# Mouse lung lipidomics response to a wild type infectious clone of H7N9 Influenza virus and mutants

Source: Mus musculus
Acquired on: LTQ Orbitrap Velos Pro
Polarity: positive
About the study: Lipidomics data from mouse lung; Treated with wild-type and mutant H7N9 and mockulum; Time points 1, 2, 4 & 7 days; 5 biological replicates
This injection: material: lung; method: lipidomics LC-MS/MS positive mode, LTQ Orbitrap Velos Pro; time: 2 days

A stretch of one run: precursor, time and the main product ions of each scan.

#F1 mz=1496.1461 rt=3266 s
734.6130 (65), 735.6313 (99), 736.5752 (49), 748.6188 (9), 749.6921 (12), 750.7103 (7), 760.6615 (71), 761.6417 (100), 762.6097 (65), 774.6445 (8), 775.6664 (17), 776.6979 (7), 917.6313 (4), 918.7206 (6), 919.7031 (3), 943.8154 (4), 944.7266 (7), 945.8335 (4), 1437.1210 (14)

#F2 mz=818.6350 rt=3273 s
183.9725 (14), 633.6211 (15), 676.8635 (3), 677.5953 (34), 759.5958 (3), 760.6248 (100), 774.6093 (3), 775.6469 (5), 800.7013 (6)

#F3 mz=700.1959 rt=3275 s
206.9844 (6), 237.0229 (100), 311.0613 (15), 337.2992 (4), 355.0638 (7), 364.2288 (13), 385.0938 (7), 429.0721 (4), 682.5487 (5)

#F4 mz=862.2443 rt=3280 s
184.0027 (100), 184.9134 (4), 208.0165 (9), 267.0473 (10), 281.1222 (9), 341.0282 (16), 355.1115 (22), 371.1433 (37), 429.1189 (22), 445.0806 (36), 447.1455 (6), 519.2434 (8), 655.7075 (10), 676.7391 (8), 677.7338 (22), 760.7520 (7), 775.6536 (9), 801.6765 (9), 802.5715 (16), 803.6458 (7), 843.7620 (9), 844.7720 (10)

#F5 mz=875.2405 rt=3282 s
184.0858 (55), 292.1401 (33), 478.3258 (12), 479.3686 (10), 504.5626 (32), 506.1079 (18), 575.4454 (12), 590.2520 (11), 689.7129 (24), 690.6963 (31), 691.5201 (26), 692.5967 (21), 787.6544 (11), 811.8197 (17), 813.3870 (18), 814.5984 (84), 815.6189 (100), 816.6548 (51), 829.7645 (11), 830.8123 (13), 856.7012 (84), 857.7760 (86)

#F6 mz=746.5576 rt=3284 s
184.0754 (16), 577.5944 (7), 603.6604 (8), 604.6539 (14), 605.6064 (100), 606.5923 (2), 703.5403 (8)

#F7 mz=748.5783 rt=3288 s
184.0416 (100), 266.2776 (2), 364.2910 (88), 385.2956 (34), 386.2390 (2), 605.6539 (3), 606.6127 (2), 607.5917 (11), 649.5907 (4), 650.6208 (10), 704.5796 (2), 705.5865 (15), 730.5826 (15)

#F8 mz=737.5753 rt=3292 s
124.9993 (3), 184.0725 (100), 185.0761 (37), 186.0770 (27), 187.0809 (3)

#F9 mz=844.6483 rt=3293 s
183.9618 (22), 184.9936 (4), 504.5548 (3), 560.3454 (2), 562.2968 (3), 578.3892 (2), 588.3483 (3), 657.5958 (2), 659.6207 (100), 703.6486 (58), 756.7485 (2), 767.5360 (2), 784.7612 (9), 785.6061 (20), 786.7542 (8), 801.5576 (6), 808.5858 (6), 826.5974 (35), 827.9552 (5)

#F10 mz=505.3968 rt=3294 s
123.1146 (5), 221.2263 (5), 281.0884 (13), 282.0280 (10), 283.0973 (26), 309.1891 (5), 341.2016 (9), 343.0082 (9), 391.4367 (6), 417.2132 (13), 445.4800 (9), 446.4838 (10), 447.3688 (56), 448.2754 (13), 449.5420 (12), 459.7053 (17), 460.3820 (48), 463.4680 (6), 469.5147 (13), 486.5244 (6), 487.4697 (100), 488.3760 (34)

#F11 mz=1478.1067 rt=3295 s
692.6724 (7), 718.5900 (91), 720.8561 (16), 732.7758 (23), 734.7264 (75), 735.6421 (16), 736.6161 (9), 744.7895 (78), 746.3392 (10), 748.7903 (23), 760.7493 (100), 774.7975 (17), 786.7957 (8), 811.8407 (8), 875.8359 (8), 876.5199 (14), 877.9775 (7), 901.9380 (16), 917.7865 (12), 943.7664 (10), 1419.2393 (17), 1460.0853 (8)

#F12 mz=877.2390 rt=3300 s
184.0999 (23), 299.9516 (73), 478.4241 (88), 479.3332 (32), 504.4387 (96), 505.3828 (35), 534.3504 (23), 560.5540 (37), 561.3807 (29), 756.8516 (24), 758.8840 (19), 789.6160 (17), 795.9688 (20), 800.4553 (20), 813.8651 (26), 816.5972 (67), 817.6226 (91), 818.6820 (23), 832.1056 (19), 834.6853 (17), 858.7050 (100), 859.7338 (87)

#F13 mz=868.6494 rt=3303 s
184.1345 (3), 291.1188 (3), 374.0959 (3), 431.1347 (3), 564.4009 (3), 584.2567 (8), 665.8770 (3), 683.6749 (98), 685.6533 (3), 686.4417 (4), 727.6554 (3), 757.5413 (4), 763.6276 (4), 770.8142 (6), 781.6871 (7), 783.7487 (34), 808.7256 (12), 809.5752 (22), 810.6135 (100), 825.5939 (4), 833.7560 (6), 850.7418 (21)

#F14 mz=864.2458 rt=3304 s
184.0512 (50), 185.0000 (7), 283.3052 (7), 355.0807 (18), 356.2230 (6), 371.1850 (10), 372.2631 (8), 373.1482 (9), 429.1027 (12), 431.1429 (6), 445.2320 (8), 447.2401 (11), 503.1529 (6), 678.7755 (7), 679.7439 (23), 723.7869 (7), 782.6697 (100), 804.6913 (9), 805.6133 (23), 815.2168 (9), 828.7788 (7), 846.8579 (12)

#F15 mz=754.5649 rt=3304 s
93.0695 (3), 121.1010 (3), 146.9811 (81), 164.0081 (3), 184.0723 (18), 266.2833 (6), 267.2868 (6), 364.2609 (11), 365.2633 (13), 366.2647 (7), 389.3032 (45), 390.3069 (88), 391.3098 (68), 478.3254 (4), 549.4844 (41), 570.5168 (4), 571.4666 (100), 613.5660 (5), 694.5112 (4), 695.4456 (45), 695.5494 (15), 736.5524 (6)

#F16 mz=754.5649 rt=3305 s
266.3218 (3), 267.2638 (3), 364.2672 (79), 365.2546 (100), 366.2502 (50), 389.3158 (22), 390.3159 (52), 391.2955 (42), 392.2690 (2), 571.5323 (6), 613.5920 (33), 694.6465 (5), 695.5067 (40), 735.6627 (5), 736.6230 (38)

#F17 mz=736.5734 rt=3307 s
124.9993 (3), 184.0724 (100), 185.0762 (25), 186.0768 (11)

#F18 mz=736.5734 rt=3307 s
184.0114 (100), 185.0067 (27), 185.9859 (12)

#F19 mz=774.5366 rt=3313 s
95.0852 (4), 97.0646 (2), 109.1008 (3), 120.9657 (31), 121.1006 (4), 135.1163 (3), 145.9972 (8), 164.0076 (62), 184.0724 (63), 279.2670 (16), 385.2724 (12), 386.2409 (6), 390.2749 (2), 399.2243 (2), 417.2360 (4), 491.2513 (24), 611.5368 (15), 633.5191 (48), 650.5158 (5), 651.5299 (6), 731.4954 (100), 774.5367 (22)

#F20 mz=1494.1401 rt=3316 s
734.6241 (90), 735.6565 (3), 748.7300 (12), 760.6382 (100), 761.6024 (3), 774.6698 (17), 917.7626 (6), 943.8181 (7), 1435.1665 (6)

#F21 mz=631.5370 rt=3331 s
264.2854 (10), 267.1308 (9), 280.2422 (7), 341.3987 (7), 342.4110 (8), 345.3262 (16), 346.3564 (16), 378.2546 (7), 379.2549 (8), 534.4979 (6), 543.4765 (8), 550.4056 (7), 556.5630 (8), 557.4922 (9), 568.5304 (6), 571.6473 (10), 573.4752 (12), 586.5308 (12), 595.5688 (13), 612.6768 (23), 613.6214 (100), 614.6724 (22)

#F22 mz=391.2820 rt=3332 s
95.0852 (5), 96.0889 (2), 107.0857 (2), 109.1009 (2), 121.1006 (3), 123.1160 (3), 149.0227 (4), 292.2991 (12), 293.3018 (100), 391.2781 (34)

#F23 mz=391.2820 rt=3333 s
113.0601 (30), 148.9328 (100), 166.9394 (22), 233.1576 (2), 261.0062 (22), 279.1061 (95), 292.2873 (30), 294.2672 (8), 373.3065 (10)

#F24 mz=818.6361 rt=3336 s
183.9948 (100), 185.0617 (3), 550.4114 (11), 632.7027 (3), 633.6500 (69), 634.5593 (4), 675.7257 (3), 676.6357 (18), 677.6208 (52), 688.4987 (3), 694.6801 (3), 695.6328 (4), 757.6458 (4), 758.6030 (29), 759.6167 (35), 760.6493 (41), 773.6587 (3), 774.6082 (24), 775.5908 (32), 799.8666 (7), 800.6915 (44), 801.7158 (5)

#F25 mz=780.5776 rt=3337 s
184.0744 (4), 389.4109 (18), 390.3561 (88), 391.3354 (100), 392.3202 (46), 393.3270 (5), 394.3802 (5), 395.3707 (3), 597.5687 (3), 639.6625 (9), 720.6648 (2), 721.5912 (19), 761.6960 (6), 762.6766 (29)

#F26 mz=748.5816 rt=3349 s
184.0595 (100), 364.2759 (30), 385.3045 (13), 607.6389 (2), 705.5759 (5), 730.6404 (5)

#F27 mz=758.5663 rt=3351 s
184.0596 (100), 281.0082 (2), 294.2941 (15), 502.9640 (3), 574.5728 (9), 575.5380 (4), 603.5938 (2), 617.6290 (26), 633.5764 (2), 634.7546 (2), 635.5364 (3), 659.6577 (5), 660.6104 (4), 697.5819 (7), 698.5791 (80), 699.5394 (39), 740.6440 (3)

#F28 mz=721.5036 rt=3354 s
183.9859 (100), 184.9807 (18), 186.0426 (9), 283.1505 (2), 479.8383 (3), 480.5374 (2), 552.5858 (11), 578.6528 (9), 579.5670 (4), 580.5439 (30), 597.6345 (8), 602.7342 (3), 645.5991 (2), 660.6937 (3), 661.5085 (5), 663.7205 (4), 675.6985 (2), 676.7484 (3), 685.5811 (5), 700.2271 (2), 703.6643 (14)

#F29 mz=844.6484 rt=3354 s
184.0312 (12), 426.4555 (2), 562.4543 (3), 657.6736 (3), 658.4435 (2), 659.6656 (100), 661.5352 (4), 682.7502 (13), 703.6564 (16), 721.5320 (5), 759.7402 (2), 781.8141 (5), 784.6948 (10), 785.6083 (12), 786.6306 (24), 799.6228 (5), 801.6233 (3), 808.6221 (3), 809.7860 (4), 812.3582 (2), 826.7969 (28), 827.6414 (3)

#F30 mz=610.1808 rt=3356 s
149.0443 (17), 167.0547 (4), 221.0835 (28), 225.0419 (3), 239.0940 (14), 266.9978 (4), 281.0501 (15), 283.2623 (3), 285.0086 (34), 299.0606 (22), 344.9753 (5), 355.0686 (100), 400.9833 (12), 415.0350 (10), 418.9939 (7)
